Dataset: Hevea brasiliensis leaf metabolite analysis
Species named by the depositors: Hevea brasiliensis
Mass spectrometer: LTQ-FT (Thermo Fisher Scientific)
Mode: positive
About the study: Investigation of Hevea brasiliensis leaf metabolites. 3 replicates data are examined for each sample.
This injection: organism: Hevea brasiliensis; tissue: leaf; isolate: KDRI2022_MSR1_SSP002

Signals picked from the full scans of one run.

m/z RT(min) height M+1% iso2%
271.188 16.83 1.4e4 - -
867.198 16.83 9.5e3 43 -
889.196 16.83 6.6e3 54 -
249.206 16.83 6.0e3 - -
822.410 16.83 5.8e3 - -
380.032 16.90 2.9e4 - -
379.039 16.90 1.4e4 - -
377.042 16.96 2.4e4 - -
339.105 16.96 1.1e4 - -
816.986 16.96 6.6e3 - -
304.634 16.96 6.6e3 - -
519.102 16.96 6.5e3 - -
452.163 16.96 5.9e3 - -
397.181 16.98 8.7e3 - -
457.118 16.98 7.8e3 26 -
249.206 16.98 7.3e3 - -
1123.647 17.03 5.4e3 82 -
402.137 17.05 1.5e4 - -
397.182 17.05 1.0e4 - -
378.176 17.05 5.5e3 - -
609.272 17.08 2.8e4 - -
553.261 17.08 9.1e3 - -
319.137 17.08 8.2e3 - -
236.184 17.08 7.6e3 - -
383.131 17.08 6.9e3 - -
304.634 17.08 6.8e3 - -
315.105 17.10 5.6e3 - -
382.171 17.18 2.7e4 17 -
404.153 17.18 1.8e4 28 -
382.167 17.18 6.0e3 - -
382.161 17.18 5.5e3 - -
814.989 17.20 6.7e3 - -
471.148 17.20 5.9e3 - -
470.357 17.20 5.8e3 - -
236.184 17.23 1.1e4 - -
540.229 17.31 9.2e3 - -
545.184 17.33 1.4e4 - -
220.118 17.33 8.7e3 - -
380.032 17.36 3.4e4 - -
379.039 17.36 1.5e4 11 -
629.242 17.36 9.9e3 36 11
304.641 17.36 9.0e3 - -
624.286 17.36 6.5e3 24 -
304.635 17.36 6.1e3 - -
1123.648 17.36 5.3e3 - -
492.183 17.41 5.8e3 - -
271.188 17.43 1.2e4 - -
487.142 17.46 2.4e4 17 -
482.187 17.46 1.6e4 - -
429.210 17.46 1.0e4 - -
381.036 17.46 6.8e3 - -
424.254 17.46 5.8e3 - -
378.176 17.51 9.2e3 - -
311.995 17.54 1.1e4 - -
309.004 17.54 7.1e3 - -
384.115 17.56 3.2e4 39 -
377.042 17.56 2.3e4 - -
383.131 17.56 1.3e4 - -
304.641 17.56 8.7e3 - -
380.032 17.59 3.1e4 6 -
343.139 17.59 6.7e3 - -
384.105 17.61 1.5e4 27 -
425.105 17.61 6.9e3 - -
420.150 17.64 6.2e3 - -
315.105 17.71 5.4e3 - -
377.041 17.73 2.3e4 - -
364.160 17.73 1.2e4 - -
385.113 17.73 8.9e3 - -
379.039 17.76 1.8e4 - -
425.106 17.76 1.7e4 22 -
420.150 17.76 1.4e4 - -
369.116 17.76 6.6e3 - -
388.124 17.76 5.8e3 - -
540.613 17.79 1.4e4 66 -
271.188 17.79 1.2e4 - -
392.099 17.79 1.1e4 - -
370.117 17.79 6.7e3 - -
305.142 17.79 6.0e3 - -
470.357 17.81 6.0e3 - -
843.455 17.89 6.6e3 58 -
300.142 17.89 5.3e3 - -
311.995 17.91 1.3e4 - -
304.634 17.91 8.0e3 - -
812.422 17.91 6.1e3 - -
491.336 17.94 7.9e3 - -
311.001 17.94 5.5e3 - -
553.596 17.96 1.1e4 - -
392.154 17.99 9.6e3 - -
631.263 17.99 6.8e3 - -
380.032 18.01 3.5e4 24 -
609.272 18.01 2.9e4 - -
379.039 18.01 2.0e4 8 41
307.994 18.01 1.1e4 - -
304.641 18.01 1.0e4 44 -
249.206 18.01 7.0e3 - -
1123.647 18.01 6.7e3 - -
595.145 18.01 6.7e3 55 -
248.068 18.04 8.0e3 - -
540.947 18.04 7.2e3 - -
266.233 18.04 6.1e3 - -
